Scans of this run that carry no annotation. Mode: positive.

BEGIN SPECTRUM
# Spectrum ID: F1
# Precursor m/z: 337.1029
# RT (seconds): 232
Ion m/z, rel_int
111.0449, 3.0
116.9845, 2.8
156.9464, 3.4
158.9970, 4.8
164.9209, 2.8
165.0631, 4.0
168.0703, 5.5
184.0024, 4.6
207.0779, 3.4
211.1297, 3.1
225.0777, 3.0
237.9940, 4.0
259.1366, 2.8
276.0294, 4.6
277.1042, 4.8
278.9394, 4.0
289.8729, 4.0
316.0231, 3.9
328.6570, 3.6
329.1812, 5.4
331.2140, 4.0
337.1053, 100.0
END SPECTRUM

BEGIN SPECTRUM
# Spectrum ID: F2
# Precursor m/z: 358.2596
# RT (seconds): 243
Ion m/z, rel_int
121.1003, 6.6
131.0830, 5.4
134.0093, 5.4
135.1221, 6.8
137.1314, 6.6
138.9845, 5.9
153.1280, 7.8
157.0999, 5.6
163.0423, 6.8
180.1413, 7.1
185.9519, 5.9
257.1560, 6.6
276.1201, 7.1
281.1558, 5.9
290.9984, 5.9
299.1780, 11.0
301.0692, 9.3
311.1282, 7.6
313.2032, 6.4
315.0742, 6.8
337.7081, 6.1
358.2573, 100.0
END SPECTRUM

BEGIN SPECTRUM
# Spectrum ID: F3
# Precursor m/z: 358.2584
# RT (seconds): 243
Ion m/z, rel_int
81.0705, 10.1
128.0704, 5.8
137.1324, 6.6
145.0384, 10.7
145.1051, 5.8
155.1369, 7.5
193.0119, 6.3
199.1309, 8.4
201.0177, 7.5
201.1145, 6.6
203.1062, 6.9
228.9076, 6.3
234.9191, 7.8
238.1086, 5.5
249.1142, 5.2
275.0785, 5.2
275.2303, 7.5
310.1435, 6.9
314.1971, 5.8
322.9640, 7.2
352.4123, 9.8
358.2635, 100.0
END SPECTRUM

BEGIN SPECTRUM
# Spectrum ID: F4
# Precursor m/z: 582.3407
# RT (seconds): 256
Ion m/z, rel_int
80.0551, 42.9
89.0600, 94.9
102.0671, 34.4
117.0911, 19.6
124.0803, 40.8
133.0859, 100.0
144.0780, 25.4
146.0947, 52.2
155.0987, 39.9
163.0285, 19.0
166.0876, 40.5
168.1080, 18.1
177.1149, 59.5
188.1019, 29.0
199.1277, 16.9
221.1430, 17.5
243.1516, 14.5
262.1289, 20.8
265.1543, 24.5
277.0991, 22.4
318.1689, 14.8
320.1827, 14.2
END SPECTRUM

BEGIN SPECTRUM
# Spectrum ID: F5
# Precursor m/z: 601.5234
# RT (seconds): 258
Ion m/z, rel_int
87.0413, 9.2
89.0604, 56.0
102.0674, 18.0
117.0887, 9.8
133.0859, 100.0
144.0723, 9.2
146.0938, 11.2
166.0950, 8.7
168.1076, 10.8
177.1143, 47.8
178.1154, 7.3
189.0441, 7.2
198.1398, 9.2
199.1190, 9.8
204.7715, 8.9
221.1351, 9.2
243.1571, 12.6
254.1432, 9.4
265.1526, 7.2
271.8207, 6.6
422.2376, 7.5
599.3264, 11.7
END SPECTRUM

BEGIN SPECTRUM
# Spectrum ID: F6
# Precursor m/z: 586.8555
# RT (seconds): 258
Ion m/z, rel_int
89.0600, 100.0
90.0611, 12.8
124.0815, 57.7
133.0855, 57.4
142.0924, 11.0
144.0781, 11.3
146.0649, 10.4
146.0962, 57.4
154.0905, 11.3
166.0957, 21.1
168.1072, 21.4
177.1151, 24.1
190.1205, 14.3
210.1208, 22.6
221.1426, 19.9
224.1023, 11.0
306.1771, 11.6
324.1758, 10.4
483.9444, 10.4
491.0736, 10.7
522.8602, 12.8
582.2728, 13.1
END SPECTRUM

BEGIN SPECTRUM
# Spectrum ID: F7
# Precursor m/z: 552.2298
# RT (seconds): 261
Ion m/z, rel_int
87.0423, 13.1
89.0598, 12.7
100.8706, 6.6
163.0074, 7.4
269.1133, 9.0
312.7004, 6.6
336.8814, 6.8
363.0690, 7.2
395.2194, 10.9
396.2383, 8.4
413.2359, 43.6
414.2384, 12.3
431.2456, 27.1
449.2605, 7.2
450.2596, 11.9
493.1948, 25.2
494.1940, 10.5
511.2101, 35.4
529.0852, 8.8
529.2148, 100.0
530.2164, 56.2
550.6239, 8.4
END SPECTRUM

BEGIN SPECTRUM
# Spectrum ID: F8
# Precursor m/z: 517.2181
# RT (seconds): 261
Ion m/z, rel_int
107.0496, 9.5
117.9506, 9.5
142.9186, 14.5
142.9394, 100.0
143.9394, 8.4
147.1221, 11.8
206.1616, 16.6
230.9397, 11.8
234.1536, 9.5
246.9239, 9.5
251.1365, 12.2
260.0268, 10.8
267.9072, 9.1
295.1099, 9.8
326.1125, 9.1
328.9062, 9.8
342.7722, 10.8
423.3146, 9.1
439.7156, 12.2
445.1102, 9.8
503.2463, 9.5
517.2218, 66.6
END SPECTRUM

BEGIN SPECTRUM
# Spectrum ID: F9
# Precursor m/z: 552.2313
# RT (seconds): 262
Ion m/z, rel_int
97.9154, 7.7
111.1268, 7.1
121.1010, 14.9
133.0834, 11.1
221.1257, 11.5
237.0838, 8.1
357.2740, 6.7
361.0549, 9.3
395.2269, 29.8
396.2238, 8.1
413.2339, 42.1
414.2397, 20.0
431.2473, 29.8
490.5487, 7.5
493.1901, 18.2
494.2020, 12.7
511.2018, 40.1
512.2142, 8.9
529.2147, 100.0
530.2104, 37.7
531.2206, 19.0
552.2302, 10.9
END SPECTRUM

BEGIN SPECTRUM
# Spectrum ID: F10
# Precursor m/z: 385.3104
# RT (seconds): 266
Ion m/z, rel_int
79.0537, 12.8
85.0297, 14.1
95.0867, 15.3
107.0893, 13.7
119.0863, 9.6
127.1159, 8.9
133.1019, 25.9
145.0983, 19.2
147.1172, 13.7
161.1293, 15.3
187.1525, 21.1
230.1456, 18.8
241.1732, 11.5
241.1919, 10.2
263.0750, 9.3
287.2233, 9.3
288.0771, 10.5
298.9854, 9.3
315.1490, 9.6
367.2997, 9.3
383.1694, 12.1
385.3075, 100.0
END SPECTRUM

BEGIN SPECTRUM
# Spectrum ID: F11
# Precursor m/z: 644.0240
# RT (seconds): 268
Ion m/z, rel_int
131.0744, 61.5
204.0866, 65.4
225.1366, 46.2
271.9325, 46.2
323.0005, 86.6
331.9543, 46.2
391.1308, 53.8
395.2250, 53.8
413.3135, 53.8
425.2228, 48.1
501.9906, 44.3
509.1511, 48.1
559.9598, 55.8
572.3508, 63.5
590.6756, 80.8
595.3010, 44.3
595.9095, 51.9
599.3103, 57.7
602.0052, 100.0
623.5825, 53.8
640.2349, 46.2
641.8409, 96.2
END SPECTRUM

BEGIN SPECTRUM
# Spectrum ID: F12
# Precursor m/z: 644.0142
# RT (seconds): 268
Ion m/z, rel_int
174.0876, 7.8
204.0738, 9.5
221.1298, 7.8
265.1668, 9.0
292.0328, 8.7
298.0100, 13.0
303.0015, 10.7
351.9622, 8.1
377.0600, 9.2
382.3177, 7.5
415.3105, 9.2
459.1744, 9.8
462.5255, 10.1
484.9984, 7.8
493.1219, 8.4
509.5511, 8.1
523.6533, 13.6
526.1371, 7.8
554.1254, 9.0
567.6946, 9.8
586.5079, 7.8
644.0098, 100.0
END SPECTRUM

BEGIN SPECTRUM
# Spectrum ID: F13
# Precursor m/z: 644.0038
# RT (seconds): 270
Ion m/z, rel_int
155.0980, 6.8
187.1320, 8.5
211.1340, 6.2
224.0371, 6.2
226.1421, 6.0
243.1530, 6.4
255.1274, 8.5
264.2428, 5.8
267.1218, 6.2
288.9785, 9.2
331.1851, 6.8
368.0869, 6.6
375.2034, 6.0
421.1858, 6.2
442.9712, 6.6
465.2430, 7.3
473.3151, 6.0
574.4200, 6.4
621.1151, 7.5
622.0640, 7.5
633.3047, 6.4
644.0085, 100.0
END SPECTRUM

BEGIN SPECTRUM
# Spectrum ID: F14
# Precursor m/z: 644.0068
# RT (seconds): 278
Ion m/z, rel_int
148.0733, 8.2
191.0468, 7.0
203.0439, 7.9
207.0478, 7.0
232.1444, 11.9
290.9881, 9.1
333.3990, 8.5
343.7935, 7.6
347.1183, 7.3
365.0318, 7.9
371.0990, 8.2
398.8753, 7.0
493.5486, 9.4
526.5107, 9.4
529.1996, 7.3
543.0781, 8.8
554.1295, 9.8
558.1382, 10.1
560.9892, 7.0
573.2785, 8.2
640.7117, 8.2
644.0118, 100.0
END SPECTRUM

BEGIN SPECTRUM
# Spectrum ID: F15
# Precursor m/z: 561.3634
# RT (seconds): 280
Ion m/z, rel_int
103.0417, 11.4
135.1132, 7.1
145.1049, 10.8
164.9179, 7.1
175.1548, 9.9
185.0487, 7.1
191.8869, 7.1
207.0737, 9.7
326.1776, 7.7
367.2350, 10.8
375.2327, 7.7
385.2267, 8.0
398.0216, 8.8
438.9407, 7.4
452.8181, 7.7
496.1092, 12.5
507.6098, 8.2
513.1818, 7.4
523.1508, 8.2
541.1144, 9.1
559.3515, 7.4
561.3581, 100.0
END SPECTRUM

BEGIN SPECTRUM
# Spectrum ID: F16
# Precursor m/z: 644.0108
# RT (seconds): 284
Ion m/z, rel_int
80.0573, 7.2
89.0599, 14.6
149.0158, 7.2
177.9786, 8.3
210.9607, 7.2
294.2111, 9.9
329.1452, 8.8
334.4044, 7.4
403.1931, 8.5
406.1258, 7.7
471.2894, 8.3
507.6797, 8.8
528.2968, 9.4
567.1105, 8.3
581.0590, 7.4
584.1276, 9.6
597.5242, 8.0
600.0362, 7.7
605.1798, 11.0
612.1018, 7.4
641.0182, 9.1
644.0125, 100.0
END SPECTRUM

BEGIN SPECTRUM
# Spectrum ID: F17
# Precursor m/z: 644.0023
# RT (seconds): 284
Ion m/z, rel_int
154.1236, 7.4
160.1175, 6.6
183.1281, 8.3
233.1304, 6.6
265.1060, 5.7
266.1831, 5.9
341.2316, 6.4
352.9140, 6.4
415.0439, 5.9
455.5448, 6.8
455.6719, 8.7
484.4079, 5.7
518.2280, 5.9
537.9839, 6.4
557.0753, 5.7
581.0792, 5.7
599.4304, 6.6
601.9014, 6.1
620.5093, 8.9
641.0080, 23.5
641.8434, 7.4
644.0088, 100.0
END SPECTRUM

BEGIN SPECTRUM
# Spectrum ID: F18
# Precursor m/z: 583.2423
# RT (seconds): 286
Ion m/z, rel_int
163.0611, 23.2
204.0797, 15.5
223.0827, 19.0
269.1271, 15.5
289.1435, 18.3
297.1269, 100.0
299.1298, 15.5
314.9846, 23.9
324.2035, 15.5
334.1459, 17.6
350.8581, 18.3
419.1591, 17.6
451.1975, 16.2
462.2318, 24.6
463.2067, 38.7
465.2240, 24.6
477.9024, 17.6
482.9421, 19.7
521.6510, 17.6
538.2710, 22.5
558.8718, 16.2
581.2449, 28.2
END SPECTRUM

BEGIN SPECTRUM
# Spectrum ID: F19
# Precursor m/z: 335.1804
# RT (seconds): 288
Ion m/z, rel_int
83.0850, 38.6
109.1021, 33.3
119.0898, 50.9
149.1025, 33.3
195.0794, 35.1
197.0104, 40.4
199.1501, 31.6
203.0223, 38.6
204.0531, 36.8
214.0017, 47.4
228.9046, 38.6
233.1052, 47.4
253.0899, 100.0
255.0446, 38.6
260.0895, 33.3
263.9708, 31.6
297.0922, 35.1
301.1595, 31.6
304.9483, 36.8
329.8706, 42.1
333.2348, 36.8
335.1822, 59.7
END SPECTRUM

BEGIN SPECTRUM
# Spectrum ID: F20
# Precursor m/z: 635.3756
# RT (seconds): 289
Ion m/z, rel_int
146.0845, 7.6
161.1385, 9.5
243.1395, 8.4
269.0286, 7.6
275.9781, 8.2
289.1135, 8.2
391.1775, 7.1
415.2124, 7.4
423.0536, 9.3
424.3184, 7.1
425.0784, 8.4
459.3535, 58.6
460.3459, 18.3
462.3163, 9.8
469.7726, 7.6
505.6745, 11.2
537.4474, 14.7
553.5986, 8.2
554.6955, 7.4
628.9800, 8.4
633.3470, 19.6
635.3740, 100.0
END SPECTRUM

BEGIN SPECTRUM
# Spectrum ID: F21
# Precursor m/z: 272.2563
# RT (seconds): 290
Ion m/z, rel_int
79.0547, 4.8
95.0903, 6.9
119.0882, 6.4
121.1024, 6.0
128.9829, 6.0
133.0957, 5.5
172.0673, 7.3
177.0366, 5.3
178.9977, 4.8
189.0077, 5.3
204.9220, 8.0
205.0761, 5.7
212.9331, 6.0
224.2330, 10.1
236.1311, 7.1
236.2375, 5.5
249.1201, 6.6
254.2481, 100.0
255.2488, 13.5
256.2622, 5.3
267.0333, 7.6
272.2553, 33.6
END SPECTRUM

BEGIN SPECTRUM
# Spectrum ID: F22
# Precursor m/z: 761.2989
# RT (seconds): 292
Ion m/z, rel_int
225.1026, 6.8
241.1359, 10.3
242.1382, 6.0
255.1646, 6.4
264.0155, 7.5
299.1385, 44.3
300.1483, 6.8
301.1547, 12.3
370.1070, 6.6
405.0467, 6.0
429.1653, 6.9
441.0956, 6.0
457.0140, 6.2
475.1075, 6.4
475.1703, 100.0
476.1737, 19.9
477.1648, 19.0
583.2511, 13.9
584.2692, 9.3
658.4180, 6.2
675.1174, 6.9
759.2815, 7.8
END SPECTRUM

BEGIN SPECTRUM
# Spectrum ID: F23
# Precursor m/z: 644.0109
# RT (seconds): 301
Ion m/z, rel_int
220.9331, 6.7
224.9188, 7.9
225.0464, 6.7
228.0997, 9.1
268.0744, 8.5
284.2563, 7.0
361.1151, 7.9
439.1943, 9.1
441.7887, 12.3
447.1781, 7.9
498.0143, 9.1
508.5170, 7.3
515.0435, 8.5
516.3709, 7.3
562.4265, 8.5
581.5682, 7.0
603.0322, 7.0
609.2463, 7.0
622.0168, 12.3
627.2683, 7.3
640.9745, 7.9
644.0128, 100.0
END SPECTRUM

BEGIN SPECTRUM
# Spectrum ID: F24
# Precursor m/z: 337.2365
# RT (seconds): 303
Ion m/z, rel_int
117.0712, 13.2
130.9994, 15.7
173.0547, 22.3
202.9217, 19.8
211.1384, 17.4
220.8857, 13.2
237.1132, 18.2
247.2903, 22.3
264.9240, 14.9
269.1133, 20.7
278.8805, 14.9
296.1492, 20.7
317.0191, 24.0
319.2267, 23.2
335.2190, 14.1
337.2348, 100.0
END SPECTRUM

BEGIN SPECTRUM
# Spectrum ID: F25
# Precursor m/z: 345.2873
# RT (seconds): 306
Ion m/z, rel_int
83.0837, 6.0
85.0288, 100.0
101.0006, 5.4
131.0523, 6.2
144.1037, 12.3
160.9238, 5.4
183.2035, 7.1
208.1792, 4.2
209.0885, 4.8
249.1011, 4.8
254.0184, 6.7
259.1259, 4.6
262.9510, 5.0
285.2075, 14.5
287.1562, 4.4
288.9987, 5.0
292.1523, 5.0
292.1736, 5.2
319.9981, 4.6
321.1074, 5.2
322.9871, 7.1
325.2589, 13.9
END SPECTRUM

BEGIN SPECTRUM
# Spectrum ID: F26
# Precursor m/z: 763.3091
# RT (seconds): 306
Ion m/z, rel_int
225.1074, 3.0
226.1116, 2.2
241.1349, 19.1
242.1392, 3.3
271.1448, 2.7
281.1294, 2.9
299.1396, 71.3
300.1437, 13.0
301.1520, 3.6
457.1615, 4.5
475.1700, 100.0
476.1730, 22.7
477.1740, 2.7
585.2766, 3.3
761.3098, 7.3
END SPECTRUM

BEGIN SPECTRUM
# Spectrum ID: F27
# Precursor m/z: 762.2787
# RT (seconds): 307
Ion m/z, rel_int
174.1297, 2.4
224.1063, 2.6
225.1034, 4.8
239.1161, 4.1
241.1365, 13.6
242.1368, 2.7
257.1322, 3.8
271.1432, 10.5
284.1197, 3.3
287.1411, 2.4
299.0963, 3.0
299.1396, 84.9
300.1424, 13.4
301.1506, 2.8
457.1592, 4.9
458.1569, 2.3
475.1713, 100.0
476.1772, 20.8
477.1765, 6.1
547.6004, 2.3
712.0396, 2.1
759.2728, 3.0
END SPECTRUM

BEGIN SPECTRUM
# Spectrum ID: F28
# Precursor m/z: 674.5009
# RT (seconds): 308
Ion m/z, rel_int
117.0891, 46.6
177.1423, 31.5
219.0576, 37.0
241.0334, 46.6
253.1368, 100.0
258.9826, 49.3
327.0315, 47.9
371.3561, 41.1
389.2488, 37.0
393.4854, 43.8
445.4318, 45.2
497.3680, 50.7
500.7698, 39.7
502.4860, 50.7
536.5586, 57.5
552.2728, 63.0
553.1932, 37.0
553.3173, 47.9
602.0161, 37.0
608.6365, 32.9
657.5117, 54.8
658.4980, 34.2
END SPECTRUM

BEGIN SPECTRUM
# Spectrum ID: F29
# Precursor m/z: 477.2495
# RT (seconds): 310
Ion m/z, rel_int
95.0846, 5.7
231.0807, 8.7
283.0607, 5.8
341.0693, 5.2
354.0718, 5.3
357.2836, 5.8
395.2276, 15.7
397.2077, 5.2
411.7692, 9.2
413.2413, 15.2
415.2825, 13.2
431.1860, 5.7
431.2489, 25.2
432.2547, 14.0
449.2596, 100.0
450.2612, 27.2
451.2664, 5.5
453.2406, 5.2
455.6788, 7.0
467.2738, 23.9
472.2706, 7.2
477.2451, 13.0
END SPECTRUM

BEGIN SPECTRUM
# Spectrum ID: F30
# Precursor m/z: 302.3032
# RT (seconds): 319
Ion m/z, rel_int
104.9850, 5.3
149.1351, 5.6
155.1103, 5.8
156.9422, 7.5
157.0993, 6.7
161.1235, 6.7
165.0067, 5.6
165.1675, 5.6
166.1277, 8.1
195.0347, 5.6
198.2237, 9.2
202.9771, 8.1
207.9512, 6.1
225.9986, 6.4
240.8851, 6.9
258.0444, 5.6
282.2764, 6.9
283.2088, 6.4
283.2873, 13.6
284.2939, 14.2
288.1286, 8.3
302.3059, 100.0
END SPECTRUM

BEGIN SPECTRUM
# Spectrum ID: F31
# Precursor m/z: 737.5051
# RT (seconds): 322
Ion m/z, rel_int
184.0706, 7.1
201.0120, 10.5
299.1473, 9.4
314.2788, 7.4
331.1486, 7.4
381.0293, 9.4
471.2000, 6.8
480.8074, 11.0
552.1052, 7.6
582.9910, 7.6
602.9777, 6.5
611.3513, 7.6
618.7216, 7.1
623.5097, 7.4
635.0557, 7.1
655.1041, 6.8
670.2855, 10.2
676.0865, 6.8
719.1204, 7.9
730.4807, 7.1
731.2838, 6.8
737.5047, 100.0
END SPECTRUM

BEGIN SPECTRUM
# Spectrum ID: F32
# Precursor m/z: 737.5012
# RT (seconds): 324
Ion m/z, rel_int
142.9391, 2.5
152.0094, 3.2
176.1377, 3.5
184.0724, 3.2
239.0098, 3.0
261.0302, 2.6
322.3225, 3.4
353.3627, 2.6
428.1992, 2.9
428.7161, 2.8
439.1498, 3.0
505.5203, 4.0
509.0660, 2.8
596.6173, 3.8
596.6592, 3.4
599.0161, 3.0
603.0109, 3.1
642.9775, 3.8
674.2040, 3.1
694.8772, 2.6
697.0903, 2.7
737.5005, 100.0
END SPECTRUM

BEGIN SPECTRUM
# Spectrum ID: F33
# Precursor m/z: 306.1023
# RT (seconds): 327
Ion m/z, rel_int
85.0296, 6.1
89.0613, 7.5
95.0851, 6.8
108.0574, 8.9
109.0647, 8.5
142.0297, 5.8
147.0817, 6.5
164.1205, 21.8
168.1099, 6.1
170.9486, 8.5
176.9391, 7.5
192.9902, 5.5
207.0924, 8.2
241.0423, 7.8
260.0242, 7.5
284.0295, 8.9
298.0249, 8.2
304.1192, 9.2
304.2976, 7.8
306.1015, 100.0
END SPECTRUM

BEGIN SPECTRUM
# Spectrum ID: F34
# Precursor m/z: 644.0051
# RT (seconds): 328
Ion m/z, rel_int
194.9826, 8.0
210.9689, 15.6
234.8907, 7.6
237.0818, 9.3
242.0621, 11.3
255.1496, 8.3
263.9532, 8.6
289.0675, 10.0
306.9951, 9.0
329.9051, 7.6
354.1684, 8.0
381.0583, 9.6
430.0522, 11.3
432.9474, 8.3
507.1359, 7.6
532.0460, 10.0
542.3884, 9.6
598.8873, 9.0
603.0381, 8.6
637.9596, 10.3
641.0137, 11.3
644.0120, 100.0
END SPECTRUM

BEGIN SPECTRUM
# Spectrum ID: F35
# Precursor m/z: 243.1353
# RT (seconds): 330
Ion m/z, rel_int
121.0577, 3.9
144.1028, 6.2
149.1321, 4.0
154.9429, 4.0
165.9995, 4.0
176.0255, 4.0
201.0844, 3.2
201.9933, 6.7
212.2433, 6.2
216.9452, 3.3
222.0005, 3.2
222.8700, 3.0
225.2259, 5.1
243.1357, 100.0
END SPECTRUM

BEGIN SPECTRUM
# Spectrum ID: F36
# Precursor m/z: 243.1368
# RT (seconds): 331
Ion m/z, rel_int
95.0832, 8.6
97.9935, 5.2
130.9850, 7.6
183.0343, 9.5
197.0068, 5.8
200.9518, 7.6
211.9816, 7.0
223.0401, 6.7
227.0954, 7.3
243.1374, 100.0
END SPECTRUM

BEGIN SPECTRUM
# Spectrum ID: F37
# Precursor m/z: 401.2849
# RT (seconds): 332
Ion m/z, rel_int
85.1014, 6.1
119.0165, 6.4
140.0723, 6.4
185.9543, 7.1
193.9909, 5.7
201.1023, 6.4
257.1392, 13.7
270.1101, 7.8
271.0895, 6.9
275.1540, 10.4
293.1536, 7.1
299.1462, 5.7
311.2594, 11.1
320.2125, 5.4
342.2000, 7.1
346.1725, 8.0
354.0134, 8.0
356.9943, 6.4
359.1779, 12.8
371.9756, 5.4
399.0775, 6.4
401.2891, 100.0
END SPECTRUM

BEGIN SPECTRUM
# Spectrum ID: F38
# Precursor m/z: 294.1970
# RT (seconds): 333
Ion m/z, rel_int
75.0112, 6.0
89.0583, 5.1
112.0270, 30.3
119.0057, 6.5
121.0329, 10.5
130.9987, 7.2
135.1106, 5.6
149.0135, 25.4
167.0275, 13.9
183.1756, 8.3
200.0130, 6.3
203.1138, 100.0
204.1148, 13.0
212.1156, 6.5
223.0475, 39.2
236.2457, 6.1
238.9760, 7.4
247.0839, 6.1
257.1460, 6.9
275.1548, 12.8
276.1583, 11.7
294.1967, 86.8
END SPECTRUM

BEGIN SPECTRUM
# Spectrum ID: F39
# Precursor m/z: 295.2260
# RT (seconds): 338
Ion m/z, rel_int
84.9594, 6.5
85.0288, 8.4
131.0852, 8.1
133.0942, 6.7
139.1390, 6.5
146.0575, 7.8
163.1567, 9.2
237.2249, 15.9
240.0890, 8.1
255.2294, 10.5
256.2396, 9.7
257.1440, 7.3
257.2498, 6.5
266.8466, 7.3
274.0181, 6.7
275.1550, 13.2
276.1534, 7.6
279.2388, 11.1
279.8274, 14.0
287.1473, 6.7
293.2069, 11.6
295.2238, 100.0
END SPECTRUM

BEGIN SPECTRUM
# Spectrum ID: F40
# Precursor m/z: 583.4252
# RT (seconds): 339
Ion m/z, rel_int
152.0409, 3.3
157.1173, 2.9
293.0171, 3.7
293.1799, 10.8
294.1815, 2.8
298.1250, 3.0
311.1362, 4.3
311.1902, 74.0
312.1962, 10.7
326.0982, 3.4
329.1409, 3.0
329.2009, 71.6
330.2016, 9.2
346.6764, 4.4
347.2122, 52.8
348.2132, 12.0
422.0089, 4.0
494.0706, 3.0
498.1711, 3.0
519.2695, 3.4
562.4988, 3.0
583.4233, 100.0
END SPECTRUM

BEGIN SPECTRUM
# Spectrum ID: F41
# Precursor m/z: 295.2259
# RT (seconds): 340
Ion m/z, rel_int
85.0304, 9.4
85.0669, 7.3
99.0706, 7.0
111.0846, 6.0
121.0995, 8.1
123.1171, 6.2
137.0975, 6.2
158.9984, 7.5
174.0869, 6.0
174.1441, 6.2
193.1334, 6.0
195.0920, 5.7
199.1840, 13.5
204.0947, 10.1
235.0588, 5.7
237.2235, 6.8
255.2327, 12.2
261.0560, 9.1
273.0072, 9.9
275.1531, 9.4
275.2622, 8.3
295.2250, 100.0
END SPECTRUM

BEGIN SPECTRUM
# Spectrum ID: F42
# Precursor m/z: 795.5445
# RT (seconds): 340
Ion m/z, rel_int
104.1061, 1.6
117.0922, 1.9
128.0193, 1.5
138.0540, 1.6
143.0807, 2.0
162.0794, 1.6
184.0707, 1.5
272.9056, 1.6
326.3446, 1.7
389.9897, 1.4
394.9954, 1.5
442.0437, 1.4
447.3092, 1.4
506.0004, 1.5
534.2569, 2.5
538.5258, 2.8
604.4026, 1.4
621.4004, 1.5
668.3642, 1.9
775.0096, 1.5
791.6058, 2.1
795.5452, 100.0
END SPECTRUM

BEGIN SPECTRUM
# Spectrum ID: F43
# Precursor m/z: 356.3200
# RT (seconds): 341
Ion m/z, rel_int
83.0877, 9.2
125.0958, 8.7
138.0988, 7.5
140.1086, 6.0
192.9273, 6.2
237.1174, 6.2
257.1217, 6.5
263.2402, 9.0
275.1625, 9.7
283.1125, 6.2
289.9546, 7.5
290.2867, 32.1
306.0021, 9.5
308.2952, 9.7
309.3020, 7.0
316.1669, 7.5
320.2960, 100.0
321.2975, 12.9
336.2996, 6.5
338.3062, 64.4
339.3163, 11.7
345.1752, 8.0
END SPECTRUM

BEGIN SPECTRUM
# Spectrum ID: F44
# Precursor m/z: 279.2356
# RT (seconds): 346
Ion m/z, rel_int
95.0852, 8.2
97.1002, 9.0
109.1014, 8.6
123.1222, 8.2
145.1037, 7.8
147.1188, 7.6
149.1023, 9.4
163.1151, 10.8
179.1443, 9.6
194.9869, 6.7
195.1413, 6.9
204.0674, 6.1
218.2040, 6.3
219.2100, 8.8
220.1770, 7.3
222.0133, 8.0
233.9311, 6.5
243.2141, 11.0
261.2216, 11.0
262.2267, 8.2
270.1472, 6.7
279.2321, 100.0
END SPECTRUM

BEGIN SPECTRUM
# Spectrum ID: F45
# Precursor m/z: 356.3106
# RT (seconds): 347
Ion m/z, rel_int
83.0859, 6.5
95.0849, 4.8
97.0634, 5.4
138.0916, 7.9
182.0658, 6.9
234.2276, 5.2
263.2425, 5.0
264.1277, 5.9
264.2586, 5.6
290.2834, 8.0
299.2227, 5.2
308.2456, 5.6
308.2929, 26.8
309.2966, 8.2
320.2946, 100.0
321.3063, 13.8
338.3054, 85.1
339.3141, 12.3
340.3142, 12.1
347.2856, 4.8
353.2881, 7.5
354.3279, 5.9
END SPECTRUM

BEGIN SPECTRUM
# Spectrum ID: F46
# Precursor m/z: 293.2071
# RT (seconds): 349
Ion m/z, rel_int
81.0736, 5.1
88.0404, 5.5
151.0840, 3.6
152.0439, 5.1
153.1326, 6.6
158.1096, 5.1
179.0089, 5.1
193.1037, 3.9
211.1017, 3.9
221.9906, 3.6
258.1630, 3.2
284.6919, 4.1
293.2087, 100.0
END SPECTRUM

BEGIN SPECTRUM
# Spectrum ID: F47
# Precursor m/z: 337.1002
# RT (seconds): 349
Ion m/z, rel_int
95.0871, 18.3
112.0696, 15.8
133.0873, 14.2
171.0278, 15.8
180.1638, 19.2
202.1636, 19.2
246.9932, 27.5
247.1183, 16.7
269.9399, 15.0
273.3219, 20.8
274.0583, 18.3
278.2389, 17.5
290.2791, 20.0
292.1105, 20.8
293.1406, 20.0
319.2470, 21.7
320.2980, 100.0
327.1870, 21.7
327.9078, 20.0
331.0909, 28.3
334.8921, 18.3
335.2122, 37.5
END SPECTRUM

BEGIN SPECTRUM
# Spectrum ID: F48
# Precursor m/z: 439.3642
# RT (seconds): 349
Ion m/z, rel_int
85.0265, 10.7
113.0704, 8.0
137.1380, 8.0
163.0149, 9.0
266.2837, 7.3
302.9983, 7.7
315.7026, 8.7
324.9071, 8.7
330.1290, 8.0
337.2043, 8.7
340.2028, 7.3
340.2268, 9.0
347.0066, 11.3
397.1082, 10.7
400.0921, 8.0
402.9951, 8.0
416.7122, 9.7
418.7342, 7.7
420.1767, 8.0
437.3151, 9.7
437.3535, 30.0
439.3647, 100.0
END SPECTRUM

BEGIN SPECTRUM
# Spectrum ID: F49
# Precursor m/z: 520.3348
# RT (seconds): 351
Ion m/z, rel_int
86.0991, 5.2
104.1077, 33.7
105.1170, 4.3
125.0007, 13.6
156.9972, 4.6
158.9903, 5.9
184.0744, 83.1
185.0838, 5.4
204.0876, 4.1
228.9813, 3.9
292.9345, 7.7
306.9166, 6.2
378.9300, 5.0
388.9912, 6.1
432.9199, 4.8
457.1927, 5.0
479.2224, 4.8
503.3204, 6.4
504.8090, 4.1
517.2198, 4.3
517.2891, 4.1
520.3376, 100.0
END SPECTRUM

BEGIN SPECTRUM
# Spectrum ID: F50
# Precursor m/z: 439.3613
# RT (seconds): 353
Ion m/z, rel_int
85.0315, 34.9
116.0725, 38.1
158.0939, 55.6
163.0066, 47.6
180.1120, 41.3
257.2216, 41.3
258.1031, 46.0
258.1293, 57.1
281.0297, 36.5
287.0892, 39.7
307.1740, 34.9
317.2069, 42.9
321.2423, 44.4
350.0756, 38.1
351.1549, 63.5
352.1726, 38.1
356.2361, 46.0
361.0162, 39.7
377.1643, 38.1
380.3098, 95.2
427.2497, 41.3
437.3476, 100.0
END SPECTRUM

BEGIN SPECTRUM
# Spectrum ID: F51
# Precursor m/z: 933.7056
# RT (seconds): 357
Ion m/z, rel_int
243.0909, 5.3
261.1016, 8.4
319.1962, 7.9
320.1994, 2.1
337.2060, 46.2
338.2082, 8.8
343.2222, 10.4
355.2166, 100.0
356.2198, 16.5
357.2187, 2.5
373.2265, 10.0
374.2317, 2.6
635.4567, 89.4
636.4603, 32.3
637.4628, 7.6
END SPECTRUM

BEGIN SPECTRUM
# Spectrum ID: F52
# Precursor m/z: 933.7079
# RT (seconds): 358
Ion m/z, rel_int
243.0914, 4.4
261.1020, 7.4
319.1953, 9.1
337.2061, 39.7
338.2097, 7.1
343.2258, 7.5
355.2168, 100.0
356.2195, 19.2
357.2207, 2.4
373.2272, 9.6
635.4556, 87.4
636.4597, 34.1
637.4638, 6.1
END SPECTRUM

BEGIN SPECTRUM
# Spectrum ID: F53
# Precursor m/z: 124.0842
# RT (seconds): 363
Ion m/z, rel_int
83.0634, 6.4
84.9602, 6.9
124.0861, 100.0
END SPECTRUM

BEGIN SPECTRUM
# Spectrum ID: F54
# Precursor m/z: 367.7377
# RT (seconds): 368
Ion m/z, rel_int
95.0831, 11.5
107.0855, 12.3
158.0423, 13.2
164.8780, 21.6
168.0330, 15.4
184.0792, 43.6
186.0767, 13.2
198.9765, 14.1
216.9603, 11.0
228.9928, 16.3
268.1538, 11.5
275.1563, 45.4
276.8187, 11.9
277.1574, 100.0
283.0405, 12.8
286.1649, 27.3
294.1791, 21.1
295.1682, 21.1
308.0903, 13.2
331.2092, 22.9
334.3099, 11.5
366.1356, 12.3
END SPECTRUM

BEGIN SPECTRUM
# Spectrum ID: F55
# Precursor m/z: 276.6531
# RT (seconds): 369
Ion m/z, rel_int
85.0999, 38.2
87.1015, 32.7
95.0658, 52.7
104.1056, 58.2
107.0717, 40.0
133.1025, 49.1
141.0647, 41.8
144.9838, 61.8
172.9516, 38.2
177.0026, 34.5
184.0750, 90.9
198.9657, 100.0
216.9794, 34.5
224.9917, 40.0
230.0028, 34.5
234.9576, 60.0
244.0197, 54.5
252.1103, 61.8
254.9976, 41.8
258.0131, 41.8
267.8796, 34.5
268.1533, 56.3
END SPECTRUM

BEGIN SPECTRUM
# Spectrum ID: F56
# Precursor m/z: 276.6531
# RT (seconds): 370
Ion m/z, rel_int
80.9488, 36.7
85.1027, 79.6
89.0597, 51.0
99.9625, 42.8
104.1067, 40.8
124.9976, 36.7
131.0018, 95.9
142.1218, 49.0
167.0376, 67.3
172.0140, 49.0
178.0491, 53.1
184.0712, 100.0
194.8580, 38.8
214.9954, 38.8
220.1267, 57.1
233.0845, 69.4
249.2797, 46.9
253.0117, 46.9
254.2053, 57.1
260.2428, 36.7
268.0973, 63.3
268.1567, 49.0
END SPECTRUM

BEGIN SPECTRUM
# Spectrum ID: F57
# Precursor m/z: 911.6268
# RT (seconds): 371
Ion m/z, rel_int
104.1056, 14.6
180.9600, 4.6
184.0717, 7.0
331.6575, 5.4
341.3489, 4.9
345.0468, 4.4
401.1754, 4.0
422.1453, 4.6
449.2519, 4.0
459.2456, 7.1
476.2740, 4.1
482.3117, 4.0
512.8492, 5.1
513.2697, 5.1
518.3148, 7.8
518.3508, 4.3
591.2238, 5.2
696.2397, 4.1
795.5644, 4.0
882.3332, 5.2
907.6660, 4.6
911.6288, 100.0
END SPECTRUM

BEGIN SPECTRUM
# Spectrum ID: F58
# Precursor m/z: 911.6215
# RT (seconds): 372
Ion m/z, rel_int
104.1042, 8.1
177.0887, 4.5
184.0794, 9.5
226.1201, 4.7
283.0208, 4.7
317.0606, 4.3
361.8685, 6.7
387.2426, 5.5
437.2096, 5.5
497.7592, 5.7
507.7642, 4.7
518.3287, 18.6
523.2340, 4.3
545.0005, 4.9
569.2112, 4.7
689.0649, 5.3
729.0825, 4.5
865.3964, 4.3
875.5020, 5.3
895.1360, 4.5
907.6695, 9.5
911.6298, 100.0
END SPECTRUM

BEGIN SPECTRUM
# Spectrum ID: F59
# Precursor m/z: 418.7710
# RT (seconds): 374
Ion m/z, rel_int
104.1097, 13.1
167.0415, 6.3
185.0787, 12.8
233.0925, 9.8
239.8181, 7.8
244.1018, 11.1
273.0013, 6.8
277.1511, 14.1
285.1753, 6.3
303.1837, 18.6
313.2124, 7.8
314.0763, 8.1
314.2185, 9.1
321.1957, 9.3
329.1684, 8.6
331.2196, 7.6
334.2023, 9.3
349.1696, 6.5
359.2143, 7.6
396.1914, 6.8
403.2954, 8.6
418.7731, 100.0
END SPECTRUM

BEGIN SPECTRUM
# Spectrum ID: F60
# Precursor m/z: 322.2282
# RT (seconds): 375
Ion m/z, rel_int
81.0714, 4.4
86.0432, 2.2
95.0848, 5.6
112.0295, 61.2
121.0339, 16.2
123.1192, 2.5
131.0023, 7.7
132.0031, 3.0
149.0125, 15.9
167.0230, 3.8
211.2061, 7.6
217.1288, 58.3
223.0495, 15.6
226.1387, 2.2
244.0705, 2.3
285.1734, 5.9
285.2431, 5.6
286.1792, 3.0
303.1852, 34.4
304.1901, 4.8
304.2595, 2.2
322.2287, 100.0
END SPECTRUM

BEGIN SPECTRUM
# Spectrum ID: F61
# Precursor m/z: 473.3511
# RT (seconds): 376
Ion m/z, rel_int
112.0292, 19.2
149.0120, 3.3
167.0218, 2.2
217.1304, 8.7
223.0517, 10.3
285.1753, 2.5
303.1837, 12.0
304.1827, 2.6
322.2285, 100.0
322.7288, 42.3
323.2338, 5.4
342.7402, 3.5
359.2055, 2.3
377.2235, 2.5
473.3566, 4.4
END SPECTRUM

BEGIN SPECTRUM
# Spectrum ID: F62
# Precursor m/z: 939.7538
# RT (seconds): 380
Ion m/z, rel_int
321.2112, 6.8
322.2167, 2.3
339.2212, 46.3
340.2274, 9.9
345.2402, 11.3
357.2325, 55.6
358.2368, 8.5
359.2357, 2.2
375.2436, 23.9
376.2463, 3.5
639.4885, 100.0
640.4914, 39.9
641.4888, 8.5
642.4765, 3.2
643.4753, 2.0
END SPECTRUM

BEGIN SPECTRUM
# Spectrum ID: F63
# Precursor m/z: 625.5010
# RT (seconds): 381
Ion m/z, rel_int
243.9408, 2.8
245.9384, 5.0
246.9225, 2.5
247.9340, 4.0
289.9427, 2.6
322.2287, 3.1
323.2563, 21.9
324.2592, 3.8
325.2355, 23.3
326.2413, 5.7
331.9545, 2.8
351.9643, 2.3
393.9691, 3.7
413.9803, 2.4
415.9706, 2.2
455.9893, 3.0
475.9966, 3.2
477.9863, 2.9
540.0101, 7.3
558.0166, 4.0
622.0302, 100.0
623.0338, 25.7
END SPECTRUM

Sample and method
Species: Homo sapiens
Acquired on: impact
Study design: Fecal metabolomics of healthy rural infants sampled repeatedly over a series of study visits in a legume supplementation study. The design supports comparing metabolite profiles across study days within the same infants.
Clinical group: healthy
Time: day 0
Material: feces
Extract: ethanol-water (9:1)
Method: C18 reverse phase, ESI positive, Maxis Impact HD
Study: Malawi Legume Study
